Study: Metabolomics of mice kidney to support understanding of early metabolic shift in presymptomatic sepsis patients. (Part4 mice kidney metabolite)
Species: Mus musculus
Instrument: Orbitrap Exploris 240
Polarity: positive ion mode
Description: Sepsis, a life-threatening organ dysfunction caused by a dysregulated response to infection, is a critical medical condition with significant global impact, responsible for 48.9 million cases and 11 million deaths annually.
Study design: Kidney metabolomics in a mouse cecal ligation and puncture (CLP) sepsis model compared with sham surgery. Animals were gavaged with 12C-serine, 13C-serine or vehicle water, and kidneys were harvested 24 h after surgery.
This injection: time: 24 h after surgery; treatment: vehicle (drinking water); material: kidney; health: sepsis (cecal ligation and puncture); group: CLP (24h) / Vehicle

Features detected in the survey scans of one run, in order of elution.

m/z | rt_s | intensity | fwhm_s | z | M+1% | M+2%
253.180 | 488 | 3.9e5 | 6 | - | - | -
253.141 | 488 | 3.4e5 | 4 | - | - | -
278.209 | 489 | 1.1e6 | 4 | - | - | -
310.235 | 489 | 9.4e5 | 4 | - | - | -
135.117 | 489 | 3.7e5 | 3 | - | - | -
153.127 | 489 | 3.4e5 | 4 | - | - | -
221.117 | 490 | 1.2e6 | 3 | - | - | -
290.269 | 490 | 1.0e6 | 3 | - | - | -
135.080 | 490 | 9.5e5 | 3 | - | - | -
277.180 | 490 | 9.0e5 | 3 | - | - | -
149.096 | 490 | 5.2e5 | 3 | - | - | -
201.127 | 490 | 4.6e5 | 3 | - | - | -
149.060 | 490 | 3.5e5 | 3 | - | - | -
387.193 | 490 | 4.7e5 | 3 | - | - | -
347.126 | 493 | 1.4e6 | 4 | 1 | 23 | -
311.128 | 493 | 5.2e5 | 3 | - | - | -
223.075 | 493 | 4.0e5 | 3 | - | - | -
230.248 | 493 | 4.5e5 | 4 | - | - | -
149.023 | 494 | 1.4e6 | 5 | - | - | -
177.055 | 494 | 7.6e5 | 3 | - | - | -
163.039 | 494 | 4.4e5 | 4 | - | - | -
251.127 | 495 | 4.4e5 | 3 | - | - | -
203.143 | 495 | 3.6e5 | 4 | - | - | -
601.877 | 495 | 1.1e6 | 3 | - | - | -
239.162 | 495 | 9.6e5 | 5 | 1 | 14 | -
111.117 | 495 | 9.5e5 | 5 | - | - | -
304.300 | 495 | 6.6e5 | 3 | - | - | -
263.082 | 495 | 5.3e5 | 4 | - | - | -
535.335 | 496 | 2.0e6 | 3 | 2 | 58 | -
557.850 | 496 | 1.3e6 | 3 | - | - | -
491.309 | 496 | 1.3e6 | 3 | 2 | 64 | -
513.824 | 496 | 1.1e6 | 3 | 2 | 37 | -
229.143 | 496 | 7.8e5 | 3 | - | - | -
99.008 | 496 | 3.7e5 | 3 | - | - | -
337.075 | 497 | 1.6e6 | 3 | 1 | 20 | -
315.093 | 497 | 1.2e6 | 3 | 1 | 25 | -
469.296 | 497 | 1.1e6 | 3 | - | - | -
224.062 | 497 | 9.1e5 | 3 | - | - | -
299.062 | 497 | 8.6e5 | 3 | - | - | -
447.283 | 497 | 8.3e5 | 3 | - | - | -
225.061 | 497 | 7.6e5 | 3 | - | - | -
332.120 | 497 | 7.0e5 | 3 | - | - | -
298.082 | 497 | 6.9e5 | 3 | - | - | -
788.480 | 497 | 5.2e5 | 3 | - | - | -
430.888 | 497 | 4.7e5 | 3 | - | - | -
299.078 | 497 | 3.6e5 | 3 | - | - | -
432.885 | 497 | 3.3e5 | 3 | - | - | -
288.290 | 497 | 1.5e6 | 3 | - | - | -
268.227 | 497 | 6.3e5 | 4 | - | - | -
656.401 | 497 | 5.5e5 | 3 | - | - | -
325.201 | 499 | 5.8e5 | 3 | - | - | -
567.364 | 499 | 3.5e5 | 4 | - | - | -
645.401 | 499 | 1.5e6 | 3 | 2 | 62 | -
667.414 | 499 | 8.6e5 | 4 | 2 | 70 | -
689.427 | 499 | 4.7e5 | 5 | 2 | 78 | -
185.154 | 499 | 4.4e5 | 5 | - | - | -
167.143 | 499 | 3.4e5 | 3 | - | - | -
623.388 | 500 | 2.4e6 | 3 | 2 | 58 | -
249.183 | 500 | 1.6e6 | 3 | - | - | -
209.190 | 500 | 1.2e6 | 3 | - | - | -
297.204 | 500 | 6.7e5 | 60 | - | - | -
135.117 | 500 | 6.1e5 | 3 | - | - | -
153.127 | 500 | 4.2e5 | 4 | - | - | -
191.179 | 501 | 1.1e6 | 3 | - | - | -
310.201 | 501 | 6.2e5 | 3 | - | - | -
304.894 | 501 | 4.7e5 | 75 | - | - | -
337.271 | 501 | 4.2e5 | 12 | - | - | -
327.078 | 501 | 2.4e6 | 3 | 1 | 20 | -
294.206 | 501 | 1.1e6 | 3 | - | - | -
920.558 | 501 | 5.7e5 | 3 | - | - | -
221.117 | 501 | 4.6e5 | 4 | - | - | -
447.283 | 502 | 2.2e6 | 4 | 2 | 53 | -
425.270 | 502 | 1.4e6 | 3 | 2 | 46 | -
832.506 | 502 | 1.3e6 | 3 | 1 | 50 | -
876.532 | 502 | 9.1e5 | 3 | 1 | 44 | -
403.257 | 502 | 5.4e5 | 4 | 2 | 66 | -
272.259 | 502 | 4.7e5 | 4 | - | - | -
700.427 | 503 | 2.2e6 | 3 | 1 | 42 | -
656.401 | 503 | 2.1e6 | 3 | 1 | 37 | -
744.454 | 503 | 2.1e6 | 4 | 1 | 41 | 12
788.480 | 503 | 1.7e6 | 3 | 1 | 41 | 11
231.159 | 503 | 1.3e6 | 4 | 1 | 13 | -
175.096 | 503 | 7.2e5 | 3 | - | - | -
269.173 | 503 | 5.0e5 | 3 | - | - | -
101.023 | 503 | 4.8e5 | 3 | - | - | -
211.169 | 503 | 4.7e5 | 9 | - | - | -
119.034 | 503 | 3.6e5 | 3 | - | - | -
612.375 | 503 | 1.8e6 | 3 | 1 | 32 | -
568.348 | 503 | 1.4e6 | 3 | 1 | 35 | -
524.322 | 503 | 1.0e6 | 3 | 1 | 35 | -
480.296 | 503 | 6.8e5 | 3 | - | - | -
436.270 | 503 | 4.3e5 | 3 | - | - | -
309.206 | 504 | 1.7e6 | 4 | 1 | 18 | -
367.257 | 505 | 4.3e5 | 3 | - | - | -
330.227 | 505 | 3.3e5 | 3 | - | - | -
239.164 | 506 | 1.7e6 | 3 | - | - | -
183.102 | 506 | 4.8e5 | 4 | - | - | -
135.080 | 506 | 3.8e5 | 5 | - | - | -
256.191 | 506 | 3.6e5 | 3 | - | - | -
353.266 | 506 | 3.3e5 | 59 | - | - | -
310.201 | 507 | 7.9e5 | 3 | - | - | -
205.159 | 507 | 7.8e5 | 3 | - | - | -
368.301 | 507 | 3.8e5 | 3 | - | - | -
198.185 | 507 | 1.2e6 | 3 | - | - | -
301.249 | 508 | 5.1e5 | 3 | - | - | -
331.188 | 509 | 9.8e5 | 4 | 1 | 17 | -
291.196 | 509 | 9.8e5 | 4 | 1 | 21 | -
365.278 | 509 | 1.1e6 | 3 | 1 | 29 | -
240.232 | 509 | 4.3e5 | 3 | - | - | -
280.248 | 511 | 7.9e5 | 3 | - | - | -
263.222 | 511 | 4.6e5 | 4 | - | - | -
186.185 | 511 | 3.4e5 | 3 | - | - | -
203.107 | 511 | 1.7e6 | 4 | 1 | 16 | -
221.117 | 511 | 1.2e6 | 4 | 1 | 14 | -
238.144 | 511 | 5.5e5 | 3 | - | - | -
315.135 | 511 | 4.3e5 | 4 | - | - | -
294.206 | 511 | 4.0e5 | 3 | - | - | -
320.243 | 511 | 3.6e5 | 6 | - | - | -
354.285 | 512 | 1.9e6 | 4 | 1 | 17 | -
235.169 | 517 | 1.1e6 | 3 | - | - | -
256.300 | 517 | 8.0e5 | 5 | - | - | -
189.073 | 518 | 1.4e6 | 61 | - | - | -
267.157 | 520 | 8.3e5 | 3 | - | - | -
189.112 | 520 | 7.0e5 | 3 | - | - | -
129.055 | 520 | 5.6e5 | 3 | - | - | -
682.291 | 521 | 5.4e5 | 60 | - | - | -
337.235 | 521 | 4.8e5 | 3 | - | - | -
332.280 | 521 | 4.8e5 | 3 | - | - | -
297.243 | 522 | 4.9e5 | 3 | - | - | -
382.296 | 522 | 4.3e5 | 3 | - | - | -
279.232 | 522 | 4.0e5 | 3 | - | - | -
315.264 | 522 | 7.9e5 | 6 | 1 | 19 | -
219.174 | 525 | 4.9e5 | 5 | - | - | -
212.201 | 526 | 5.3e5 | 3 | - | - | -
211.109 | 526 | 3.7e5 | 3 | - | - | -
279.204 | 526 | 3.7e5 | 3 | - | - | -
98.984 | 526 | 3.6e5 | 3 | - | - | -
163.075 | 526 | 3.3e5 | 4 | - | - | -
445.365 | 527 | 5.5e5 | 5 | - | - | -
499.265 | 528 | 3.7e5 | 3 | - | - | -
863.588 | 528 | 2.1e6 | 3 | 1 | 48 | -
91.738 | 528 | 1.9e6 | 3 | - | - | -
540.269 | 528 | 1.7e6 | 4 | 1 | 39 | -
376.293 | 528 | 1.5e6 | 4 | - | - | -
93.628 | 528 | 1.3e6 | 3 | - | - | -
93.853 | 528 | 1.2e6 | 3 | - | - | -
451.276 | 528 | 9.7e5 | 5 | 1 | 31 | -
657.428 | 528 | 9.3e5 | 3 | 2 | 75 | -
513.245 | 528 | 6.9e5 | 3 | 1 | 31 | -
94.292 | 528 | 6.7e5 | 3 | - | - | -
107.588 | 528 | 6.0e5 | 3 | - | - | -
613.169 | 528 | 5.0e5 | 5 | - | - | -
497.272 | 528 | 4.4e5 | 3 | - | - | -
427.327 | 528 | 3.8e5 | 4 | - | - | -
879.551 | 529 | 2.4e6 | 3 | 1 | 49 | -
467.239 | 529 | 2.0e6 | 5 | 1 | 27 | -
444.362 | 529 | 1.7e6 | 5 | - | - | -
315.301 | 529 | 1.4e6 | 4 | - | - | -
203.086 | 529 | 1.4e6 | 3 | - | - | -
824.627 | 529 | 9.7e5 | 3 | - | - | -
413.320 | 529 | 9.5e5 | 3 | - | - | -
213.149 | 529 | 9.5e5 | 4 | - | - | -
412.336 | 529 | 7.1e5 | 3 | - | - | -
457.357 | 529 | 5.4e5 | 5 | - | - | -
316.321 | 529 | 5.2e5 | 3 | - | - | -
869.662 | 529 | 4.8e5 | 3 | - | - | -
474.354 | 529 | 4.7e5 | 5 | - | - | -
901.535 | 529 | 4.7e5 | 3 | - | - | -
684.388 | 529 | 4.2e5 | 3 | - | - | -
163.977 | 529 | 3.5e5 | 85 | - | - | -
581.232 | 530 | 6.6e5 | 5 | - | - | -
267.172 | 530 | 5.2e5 | 7 | - | - | -
503.290 | 530 | 4.1e5 | 5 | - | - | -
783.553 | 530 | 2.0e6 | 3 | 1 | 45 | -
257.211 | 530 | 1.2e6 | 3 | - | - | -
366.285 | 530 | 8.3e5 | 3 | - | - | -
349.259 | 530 | 5.4e5 | 5 | - | - | -
387.214 | 531 | 6.4e5 | 3 | - | - | -
248.258 | 531 | 5.1e5 | 3 | - | - | -
239.070 | 531 | 3.4e5 | 3 | - | - | -
335.125 | 532 | 1.3e6 | 3 | 1 | 16 | -
310.311 | 532 | 1.2e6 | 12 | 1 | 20 | -
163.039 | 532 | 1.6e6 | 4 | 1 | 9 | -
265.216 | 532 | 5.7e5 | 3 | - | - | -
195.102 | 532 | 4.9e5 | 3 | - | - | -
266.209 | 533 | 1.6e6 | 3 | - | - | -
269.248 | 533 | 5.3e5 | 4 | - | - | -
223.096 | 533 | 3.5e5 | 3 | - | - | -
682.290 | 534 | 5.3e5 | 13 | - | - | -
332.293 | 534 | 3.4e5 | 9 | - | - | -
381.298 | 535 | 3.5e5 | 13 | - | - | -
361.222 | 536 | 1.7e6 | 3 | 1 | 20 | -
383.204 | 536 | 8.6e5 | 4 | - | - | -
129.055 | 536 | 6.5e5 | 3 | - | - | -
360.324 | 536 | 5.1e5 | 12 | - | - | -
281.173 | 536 | 4.1e5 | 3 | - | - | -
203.128 | 536 | 4.0e5 | 5 | - | - | -
222.183 | 536 | 1.6e6 | 3 | 1 | 12 | -
223.064 | 536 | 1.5e6 | 3 | - | - | -
167.055 | 536 | 9.5e5 | 3 | - | - | -
371.101 | 536 | 9.4e5 | 3 | 1 | 24 | 17
298.082 | 536 | 6.4e5 | 3 | - | - | -
299.062 | 536 | 5.4e5 | 3 | - | - | -
299.079 | 536 | 4.3e5 | 3 | - | - | -
411.094 | 536 | 4.1e5 | 3 | - | - | -
149.045 | 536 | 3.6e5 | 3 | - | - | -
317.115 | 538 | 4.9e5 | 3 | - | - | -
233.211 | 539 | 4.8e5 | 3 | - | - | -
181.049 | 539 | 4.1e5 | 4 | - | - | -
185.117 | 540 | 2.1e6 | 4 | - | - | -
129.055 | 540 | 3.4e5 | 4 | - | - | -
399.235 | 541 | 8.0e5 | 4 | - | - | -
285.242 | 542 | 7.8e5 | 5 | - | - | -
271.227 | 543 | 1.3e6 | 5 | 1 | 16 | -
275.258 | 543 | 6.7e5 | 4 | - | - | -
292.285 | 543 | 6.7e5 | 4 | - | - | -
355.215 | 543 | 3.8e5 | 3 | - | - | -
275.222 | 543 | 6.9e5 | 4 | - | - | -
233.190 | 544 | 1.9e6 | 4 | 1 | 18 | -
397.237 | 544 | 5.7e5 | 6 | - | - | -
392.281 | 544 | 5.3e5 | 6 | - | - | -
163.112 | 544 | 3.3e5 | 7 | - | - | -
357.245 | 545 | 3.8e5 | 5 | - | - | -
380.301 | 545 | 2.2e6 | 5 | - | - | -
719.493 | 545 | 9.3e5 | 3 | - | - | -
415.248 | 545 | 3.8e5 | 6 | - | - | -
74.096 | 546 | 9.2e5 | 250 | - | - | -
75.044 | 546 | 3.4e5 | 43 | - | - | -
321.167 | 547 | 7.4e5 | 3 | - | - | -
792.143 | 547 | 3.6e5 | 5 | - | - | -
791.089 | 547 | 3.5e5 | 5 | - | - | -
200.201 | 547 | 1.2e6 | 5 | - | - | -
297.082 | 547 | 5.7e5 | 3 | - | - | -
421.323 | 549 | 8.2e5 | 4 | - | - | -
363.320 | 549 | 6.2e5 | 4 | - | - | -
790.200 | 549 | 3.7e5 | 4 | - | - | -
745.506 | 549 | 3.4e5 | 6 | - | - | -
440.268 | 550 | 2.3e6 | 4 | 1 | 25 | -
423.241 | 550 | 5.5e5 | 3 | - | - | -
749.560 | 550 | 4.9e5 | 5 | - | - | -
837.331 | 550 | 3.7e5 | 5 | - | - | -
467.205 | 550 | 3.7e5 | 3 | - | - | -
445.224 | 550 | 3.5e5 | 3 | - | - | -
336.311 | 551 | 2.0e6 | 4 | - | - | -
443.205 | 551 | 2.0e6 | 4 | 1 | 22 | -
421.223 | 551 | 1.1e6 | 4 | - | - | -
416.268 | 551 | 9.3e5 | 4 | - | - | -
319.284 | 551 | 8.8e5 | 4 | - | - | -
247.227 | 551 | 7.3e5 | 7 | - | - | -
459.179 | 551 | 6.7e5 | 3 | - | - | -
747.615 | 551 | 9.8e5 | 9 | - | - | -
676.510 | 551 | 4.0e5 | 7 | - | - | -
748.086 | 551 | 3.9e5 | 5 | - | - | -
747.456 | 551 | 3.7e5 | 6 | - | - | -
745.771 | 551 | 3.7e5 | 9 | - | - | -
749.138 | 551 | 3.5e5 | 5 | - | - | -
255.232 | 551 | 3.5e5 | 11 | - | - | -
709.586 | 552 | 8.1e5 | 12 | - | - | -
710.534 | 552 | 7.5e5 | 13 | - | - | -
709.636 | 552 | 6.0e5 | 5 | - | - | -
789.371 | 552 | 5.8e5 | 15 | - | - | -
708.483 | 552 | 5.6e5 | 11 | - | - | -
427.267 | 552 | 5.5e5 | 5 | - | - | -
748.561 | 552 | 5.2e5 | 3 | - | - | -
308.280 | 552 | 5.1e5 | 9 | - | - | -
711.881 | 552 | 4.4e5 | 3 | - | - | -
747.405 | 552 | 4.4e5 | 5 | - | - | -
790.756 | 552 | 4.2e5 | 6 | - | - | -
326.378 | 552 | 4.1e5 | 3 | - | - | -
709.386 | 553 | 2.1e6 | 12 | - | - | -
291.253 | 553 | 1.2e6 | 8 | - | - | -
675.463 | 553 | 1.1e6 | 7 | - | - | -
747.668 | 553 | 1.1e6 | 9 | 1 | 41 | -
834.628 | 553 | 8.7e5 | 10 | - | - | -
886.042 | 553 | 4.5e5 | 15 | - | - | -
787.095 | 553 | 4.3e5 | 9 | - | - | -
396.332 | 553 | 3.4e5 | 7 | - | - | -
353.266 | 553 | 3.4e5 | 10 | - | - | -
711.831 | 553 | 3.3e5 | 3 | - | - | -
273.185 | 553 | 1.2e6 | 5 | - | - | -
711.931 | 553 | 8.6e5 | 11 | - | - | -
675.415 | 553 | 8.0e5 | 10 | 3 | 82 | -
886.667 | 553 | 6.1e5 | 13 | - | - | -
746.933 | 553 | 5.8e5 | 12 | - | - | -
675.367 | 553 | 5.5e5 | 4 | - | - | -
945.644 | 553 | 5.4e5 | 14 | - | - | -
784.146 | 553 | 5.1e5 | 6 | - | - | -
352.306 | 553 | 4.7e5 | 9 | - | - | -
946.709 | 553 | 4.6e5 | 12 | - | - | -
786.867 | 553 | 3.6e5 | 8 | - | - | -
674.744 | 553 | 3.3e5 | 8 | - | - | -
709.135 | 554 | 1.9e6 | 7 | - | - | -
886.417 | 554 | 1.8e6 | 10 | - | - | -
834.511 | 554 | 1.7e6 | 5 | - | - | -
787.760 | 554 | 1.5e6 | 10 | 3 | 188 | -
834.040 | 554 | 1.5e6 | 7 | - | - | -
675.654 | 554 | 1.3e6 | 7 | - | - | -
747.931 | 554 | 1.2e6 | 5 | - | - | -
675.701 | 554 | 1.1e6 | 9 | - | - | -
833.981 | 554 | 1.1e6 | 5 | - | - | -
747.720 | 554 | 1.0e6 | 14 | 1 | 39 | -
789.259 | 554 | 1.0e6 | 7 | - | - | -
945.175 | 554 | 9.2e5 | 9 | - | - | -
749.296 | 554 | 8.9e5 | 10 | - | - | -
746.299 | 554 | 8.9e5 | 10 | - | - | -
787.041 | 554 | 8.0e5 | 10 | - | - | -
835.744 | 554 | 7.6e5 | 6 | - | - | -
791.034 | 554 | 7.4e5 | 10 | 1 | 41 | -
750.452 | 554 | 6.6e5 | 7 | - | - | -
837.507 | 554 | 6.5e5 | 11 | - | - | -
742.773 | 554 | 6.2e5 | 9 | - | - | -
676.604 | 554 | 5.1e5 | 7 | - | - | -
836.625 | 554 | 5.0e5 | 4 | - | - | -
335.279 | 554 | 4.8e5 | 9 | - | - | -
675.796 | 554 | 3.9e5 | 6 | - | - | -
833.392 | 554 | 3.6e5 | 5 | - | - | -
946.975 | 554 | 3.5e5 | 7 | - | - | -
746.405 | 555 | 2.1e6 | 12 | - | - | -
675.511 | 555 | 1.4e6 | 8 | - | - | -
945.309 | 555 | 1.3e6 | 7 | - | - | -
787.704 | 555 | 1.0e6 | 12 | - | - | -
789.537 | 555 | 1.0e6 | 4 | 1 | 73 | -
791.091 | 555 | 1.0e6 | 3 | - | - | -
710.435 | 555 | 9.4e5 | 6 | - | - | -
749.401 | 555 | 7.8e5 | 9 | - | - | -
745.560 | 555 | 7.6e5 | 5 | - | - | -
789.425 | 555 | 7.1e5 | 8 | 1 | 78 | -
789.482 | 555 | 6.6e5 | 13 | 1 | 78 | -
708.985 | 555 | 6.2e5 | 7 | - | - | -
709.683 | 555 | 5.4e5 | 9 | 2 | 98 | -
837.271 | 555 | 5.4e5 | 8 | - | - | -
749.243 | 555 | 5.3e5 | 10 | - | - | -
750.664 | 555 | 5.2e5 | 12 | - | - | -
676.749 | 555 | 4.5e5 | 9 | - | - | -
792.313 | 555 | 4.4e5 | 4 | - | - | -
644.851 | 555 | 4.1e5 | 5 | - | - | -
834.098 | 555 | 2.2e6 | 9 | - | - | -
886.354 | 555 | 2.0e6 | 9 | 1 | 26 | -
886.229 | 555 | 2.0e6 | 4 | - | - | -
709.537 | 555 | 1.8e6 | 7 | - | - | -
789.149 | 555 | 1.7e6 | 5 | 1 | 20 | -
709.485 | 555 | 1.7e6 | 9 | 1 | 46 | -
394.280 | 555 | 1.3e6 | 5 | - | - | -
746.353 | 555 | 1.2e6 | 12 | - | - | -
710.385 | 555 | 1.1e6 | 9 | 1 | 59 | -
709.035 | 555 | 1.1e6 | 10 | - | - | -
709.086 | 555 | 1.1e6 | 9 | - | - | -
886.541 | 555 | 9.6e5 | 10 | - | - | -
750.505 | 555 | 8.1e5 | 7 | - | - | -
710.584 | 555 | 7.5e5 | 8 | - | - | -
790.979 | 555 | 7.3e5 | 15 | - | - | -
745.669 | 555 | 7.2e5 | 8 | - | - | -
887.917 | 555 | 6.6e5 | 5 | - | - | -
886.730 | 555 | 6.2e5 | 8 | - | - | -
887.603 | 555 | 6.0e5 | 9 | - | - | -
837.388 | 555 | 5.8e5 | 14 | - | - | -
889.534 | 555 | 5.7e5 | 8 | - | - | -
748.613 | 555 | 4.9e5 | 3 | - | - | -
750.609 | 555 | 4.5e5 | 10 | - | - | -
789.594 | 555 | 3.7e5 | 7 | - | - | -
792.255 | 555 | 3.6e5 | 7 | - | - | -
183.174 | 556 | 2.2e6 | 3 | - | - | -
886.291 | 556 | 2.2e6 | 7 | - | - | -
788.205 | 556 | 2.1e6 | 10 | 1 | 50 | -
359.243 | 556 | 1.9e6 | 4 | - | - | -
834.452 | 556 | 1.8e6 | 12 | 1 | 51 | -
789.315 | 556 | 1.6e6 | 5 | 1 | 62 | 22
788.317 | 556 | 1.4e6 | 9 | - | - | -
292.248 | 556 | 1.4e6 | 3 | - | - | -
675.558 | 556 | 1.3e6 | 6 | - | - | -
945.510 | 556 | 1.2e6 | 9 | 1 | 39 | -
945.245 | 556 | 1.2e6 | 9 | 3 | 103 | -
487.232 | 556 | 1.2e6 | 4 | - | - | -
465.249 | 556 | 1.2e6 | 4 | - | - | -
788.372 | 556 | 1.2e6 | 5 | - | - | -
835.628 | 556 | 1.1e6 | 9 | - | - | -
886.103 | 556 | 1.0e6 | 5 | 2 | 103 | -
835.687 | 556 | 1.0e6 | 10 | - | - | -
835.511 | 556 | 1.0e6 | 5 | 1 | 46 | -
787.649 | 556 | 7.6e5 | 9 | - | - | -
837.447 | 556 | 7.2e5 | 8 | - | - | -
836.980 | 556 | 6.9e5 | 5 | - | - | -
945.110 | 556 | 6.7e5 | 5 | - | - | -
946.845 | 556 | 6.6e5 | 9 | - | - | -
835.334 | 556 | 6.5e5 | 13 | - | - | -
363.311 | 556 | 6.2e5 | 3 | - | - | -
751.714 | 556 | 6.1e5 | 5 | - | - | -
746.244 | 556 | 5.5e5 | 9 | - | - | -
835.863 | 556 | 5.4e5 | 10 | - | - | -
835.216 | 556 | 5.0e5 | 12 | - | - | -
318.245 | 556 | 4.8e5 | 3 | - | - | -
712.231 | 556 | 4.7e5 | 11 | - | - | -
834.743 | 556 | 4.6e5 | 8 | - | - | -
748.980 | 556 | 4.5e5 | 6 | - | - | -
95.085 | 556 | 4.3e5 | 9 | - | - | -
323.200 | 556 | 4.1e5 | 3 | - | - | -
742.930 | 556 | 3.8e5 | 7 | - | - | -
503.205 | 556 | 3.7e5 | 3 | - | - | -
790.701 | 556 | 3.6e5 | 7 | - | - | -
833.511 | 556 | 3.6e5 | 5 | - | - | -
